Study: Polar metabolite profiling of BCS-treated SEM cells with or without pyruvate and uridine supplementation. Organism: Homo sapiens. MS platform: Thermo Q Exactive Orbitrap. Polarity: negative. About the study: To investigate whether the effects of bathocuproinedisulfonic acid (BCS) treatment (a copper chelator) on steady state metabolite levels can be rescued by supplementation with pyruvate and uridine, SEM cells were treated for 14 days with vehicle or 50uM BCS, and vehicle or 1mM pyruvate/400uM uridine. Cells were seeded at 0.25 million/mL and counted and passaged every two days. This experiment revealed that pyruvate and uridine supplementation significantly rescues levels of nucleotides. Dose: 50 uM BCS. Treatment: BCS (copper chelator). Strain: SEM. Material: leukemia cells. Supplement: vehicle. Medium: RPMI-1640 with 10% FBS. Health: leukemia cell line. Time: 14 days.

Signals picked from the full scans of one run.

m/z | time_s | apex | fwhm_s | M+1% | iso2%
263.973 | 301 | 6.9e5 | 10 | - | -
168.045 | 303 | 1.3e6 | 12 | - | -
395.756 | 305 | 6.8e5 | 4 | - | -
306.842 | 305 | 8.0e5 | 7 | - | -
78.905 | 307 | 1.3e6 | 103 | - | -
140.991 | 307 | 8.6e5 | 7 | - | -
167.005 | 308 | 1.2e6 | 9 | - | -
307.127 | 308 | 8.7e5 | 8 | - | -
108.003 | 313 | 1.2e6 | 13 | - | -
139.029 | 316 | 9.6e5 | 10 | - | -
305.978 | 317 | 1.3e6 | 12 | - | -
141.985 | 319 | 1.1e6 | 6 | - | -
307.127 | 323 | 1.2e6 | 25 | - | -
350.953 | 326 | 8.2e5 | 9 | - | -
263.972 | 327 | 1.1e6 | 7 | - | -
399.960 | 329 | 1.1e6 | 9 | - | -
168.045 | 329 | 1.3e6 | 18 | - | -
138.942 | 329 | 1.2e6 | 22 | - | -
139.029 | 332 | 9.6e5 | 7 | - | -
76.748 | 336 | 9.6e5 | 6 | - | -
88.108 | 338 | 1.2e6 | 10 | - | -
167.988 | 338 | 1.2e6 | 7 | - | -
396.176 | 338 | 1.1e6 | 6 | - | -
259.949 | 339 | 6.0e5 | 9 | - | -
139.029 | 339 | 9.4e5 | 7 | - | -
229.998 | 341 | 1.3e6 | 16 | - | -
176.984 | 341 | 1.2e6 | 7 | - | -
306.842 | 341 | 8.3e5 | 6 | - | -
263.973 | 342 | 8.1e5 | 9 | - | -
241.974 | 342 | 1.1e6 | 7 | - | -
173.006 | 342 | 9.8e5 | 6 | - | -
260.968 | 342 | 9.7e5 | 7 | - | -
395.757 | 344 | 5.4e5 | 3 | - | -
75.009 | 345 | 8.3e5 | 21 | - | -
182.999 | 346 | 7.4e5 | 16 | - | -
246.023 | 346 | 6.2e5 | 61 | - | -
286.919 | 346 | 5.2e5 | 85 | - | -
594.978 | 348 | 1.0e6 | 10 | 24 | -
625.951 | 348 | 5.7e5 | 16 | - | -
593.978 | 348 | 3.4e5 | 63 | - | -
166.054 | 348 | 3.9e5 | 16 | - | -
93.034 | 348 | 3.8e5 | 15 | - | -
368.010 | 348 | 2.6e5 | 21 | - | -
123.015 | 349 | 1.2e6 | 30 | - | -
379.978 | 349 | 1.1e6 | 15 | - | -
123.009 | 349 | 3.2e5 | 63 | - | -
297.047 | 349 | 2.9e5 | 18 | - | -
322.981 | 349 | 1.8e5 | 9 | - | -
291.974 | 349 | 1.5e5 | 7 | - | -
242.176 | 349 | 1.2e5 | 22 | - | -
283.264 | 351 | 1.1e6 | 81 | - | -
812.923 | 351 | 1.3e6 | 18 | - | -
244.973 | 351 | 1.0e6 | 3 | - | -
365.994 | 351 | 9.2e5 | 66 | - | -
106.996 | 351 | 7.0e5 | 7 | - | -
122.025 | 351 | 6.8e5 | 24 | - | -
301.011 | 351 | 6.5e5 | 3 | - | -
183.987 | 351 | 6.1e5 | 12 | - | -
416.946 | 351 | 5.2e5 | 24 | - | -
199.170 | 351 | 4.4e5 | 140 | - | -
87.996 | 351 | 4.3e5 | 4 | - | -
321.001 | 351 | 3.4e5 | 3 | - | -
144.030 | 351 | 3.3e5 | 24 | - | -
150.002 | 351 | 2.9e5 | 4 | - | -
316.040 | 351 | 2.7e5 | 9 | - | -
226.018 | 351 | 2.6e5 | 10 | - | -
256.236 | 352 | 4.6e5 | 61 | - | -
165.997 | 352 | 4.5e5 | 28 | - | -
220.179 | 352 | 3.7e5 | 6 | - | -
261.205 | 354 | 2.1e5 | 7 | - | -
813.925 | 354 | 2.6e5 | 12 | 70 | -
165.019 | 354 | 2.2e5 | 16 | - | -
348.996 | 354 | 2.1e5 | 23 | - | -
198.986 | 354 | 1.7e5 | 55 | - | -
96.977 | 354 | 1.4e5 | 7 | - | -
244.007 | 355 | 7.4e4 | 4 | - | -
153.992 | 355 | 7.6e5 | 10 | - | -
94.996 | 355 | 2.0e5 | 6 | - | -
98.025 | 355 | 1.4e5 | 24 | - | -
281.248 | 355 | 1.4e5 | 48 | - | -
275.996 | 355 | 1.3e5 | 4 | - | -
415.009 | 355 | 1.3e5 | 27 | - | -
156.996 | 355 | 1.2e5 | 13 | - | -
241.020 | 355 | 1.1e5 | 4 | - | -
241.217 | 355 | 1.1e5 | 4 | - | -
246.006 | 355 | 9.4e4 | 6 | - | -
231.012 | 355 | 9.3e4 | 4 | - | -
627.948 | 355 | 8.2e4 | 10 | - | -
277.019 | 357 | 2.5e5 | 12 | - | -
237.124 | 357 | 2.1e5 | 14 | - | -
74.991 | 357 | 1.5e5 | 7 | - | -
249.149 | 357 | 1.1e5 | 7 | - | -
116.035 | 357 | 8.4e4 | 6 | - | -
626.955 | 358 | 7.3e4 | 18 | - | -
135.030 | 358 | 9.2e5 | 85 | - | -
136.040 | 358 | 2.2e5 | 132 | - | -
110.025 | 358 | 2.1e5 | 138 | - | -
196.040 | 358 | 1.8e5 | 33 | - | -
124.018 | 358 | 1.3e5 | 9 | - | -
158.998 | 358 | 1.2e5 | 12 | - | -
185.082 | 358 | 1.1e5 | 7 | - | -
606.054 | 358 | 1.0e5 | 6 | - | -
561.988 | 358 | 9.0e4 | 6 | - | -
336.327 | 358 | 7.6e4 | 6 | - | -
84.444 | 358 | 7.6e4 | 19 | - | -
235.170 | 358 | 7.2e4 | 3 | - | -
298.048 | 358 | 7.0e4 | 4 | - | -
399.960 | 358 | 6.4e4 | 7 | - | -
381.032 | 359 | 7.6e4 | 3 | - | -
153.992 | 360 | 2.4e5 | 13 | - | -
127.004 | 360 | 2.0e5 | 27 | - | -
199.022 | 360 | 1.5e5 | 28 | - | -
114.019 | 360 | 1.4e5 | 21 | - | -
250.144 | 360 | 1.0e5 | 9 | - | -
200.010 | 360 | 8.9e4 | 12 | - | -
427.940 | 360 | 6.8e4 | 6 | - | -
371.066 | 360 | 6.3e4 | 19 | - | -
261.149 | 360 | 5.6e4 | 6 | - | -
106.996 | 361 | 2.6e5 | 12 | - | -
219.015 | 361 | 2.5e5 | 24 | - | -
131.071 | 361 | 8.9e4 | 6 | - | -
395.007 | 362 | 5.4e5 | 3 | - | -
73.029 | 363 | 2.5e5 | 40 | - | -
161.036 | 363 | 2.1e5 | 48 | - | -
137.024 | 363 | 1.5e5 | 7 | - | -
158.127 | 363 | 1.5e5 | 7 | - | -
154.981 | 363 | 1.2e5 | 49 | - | -
139.998 | 363 | 1.2e5 | 15 | - | -
365.055 | 363 | 1.2e5 | 10 | - | -
608.975 | 363 | 1.2e5 | 22 | - | -
100.004 | 363 | 9.0e4 | 18 | - | -
111.994 | 363 | 6.9e4 | 6 | - | -
309.171 | 363 | 6.8e4 | 6 | - | -
384.098 | 363 | 6.2e4 | 14 | - | -
87.009 | 364 | 1.0e6 | 15 | - | -
112.012 | 364 | 2.4e5 | 24 | - | -
118.014 | 364 | 2.3e5 | 19 | - | -
193.024 | 364 | 1.8e5 | 21 | - | -
185.155 | 364 | 1.4e5 | 72 | - | -
288.041 | 364 | 1.1e5 | 20 | - | -
265.148 | 364 | 1.0e5 | 14 | - | -
261.061 | 364 | 9.3e4 | 13 | - | -
220.007 | 364 | 8.5e4 | 4 | - | -
394.745 | 364 | 7.8e4 | 6 | - | -
287.005 | 364 | 7.4e4 | 6 | - | -
373.022 | 365 | 2.1e5 | 21 | - | -
425.004 | 365 | 6.6e4 | 17 | - | -
377.054 | 365 | 6.3e4 | 7 | - | -
390.036 | 366 | 8.8e5 | 27 | - | -
364.052 | 366 | 5.0e5 | 17 | - | -
365.035 | 366 | 4.0e5 | 18 | 23 | -
289.037 | 366 | 3.9e5 | 22 | - | -
115.003 | 366 | 3.2e5 | 30 | - | -
208.986 | 366 | 2.7e5 | 24 | - | -
390.049 | 366 | 2.5e5 | 33 | - | -
108.003 | 366 | 2.2e5 | 7 | - | -
113.991 | 366 | 2.2e5 | 18 | - | -
228.993 | 366 | 2.1e5 | 14 | - | -
395.171 | 366 | 1.8e5 | 9 | - | -
205.035 | 366 | 1.6e5 | 19 | - | -
271.035 | 366 | 1.4e5 | 17 | - | -
418.043 | 366 | 1.1e5 | 17 | - | -
152.985 | 366 | 1.0e5 | 12 | - | -
210.983 | 366 | 1.0e5 | 12 | - | -
226.012 | 366 | 9.5e4 | 7 | - | -
480.071 | 366 | 7.9e4 | 6 | - | -
363.174 | 366 | 7.8e4 | 16 | - | -
198.060 | 366 | 7.4e4 | 9 | - | -
269.211 | 366 | 7.1e4 | 10 | - | -
248.002 | 366 | 7.1e4 | 6 | - | -
517.211 | 366 | 6.5e4 | 9 | - | -
583.061 | 366 | 5.7e4 | 9 | - | -
165.041 | 367 | 1.0e6 | 40 | - | -
556.024 | 367 | 8.7e5 | 45 | - | -
362.969 | 367 | 1.7e5 | 7 | - | -
509.033 | 367 | 1.4e5 | 26 | - | -
88.988 | 367 | 1.4e5 | 27 | - | -
407.028 | 367 | 1.3e5 | 21 | - | -
172.025 | 367 | 1.2e5 | 19 | - | -
94.995 | 367 | 1.1e5 | 7 | - | -
275.131 | 367 | 7.6e4 | 41 | - | -
389.052 | 367 | 6.4e4 | 24 | - | -
261.150 | 367 | 5.9e4 | 6 | - | -
83.014 | 369 | 8.5e5 | 25 | - | -
226.996 | 369 | 5.3e5 | 21 | - | -
124.988 | 369 | 2.5e5 | 18 | - | -
153.992 | 369 | 2.0e5 | 9 | - | -
527.043 | 369 | 1.5e5 | 22 | - | -
185.082 | 369 | 1.3e5 | 9 | - | -
205.160 | 369 | 8.9e4 | 12 | - | -
352.971 | 369 | 8.8e4 | 9 | - | -
222.982 | 369 | 7.7e4 | 6 | - | -
160.061 | 369 | 6.8e4 | 12 | - | -
230.018 | 369 | 6.1e4 | 7 | - | -
383.047 | 370 | 9.8e5 | 24 | 19 | 5
249.149 | 370 | 7.4e4 | 12 | - | -
71.014 | 370 | 4.8e5 | 33 | - | -
229.977 | 370 | 2.9e5 | 21 | - | -
321.046 | 370 | 1.9e5 | 15 | - | -
274.997 | 370 | 1.9e5 | 9 | - | -
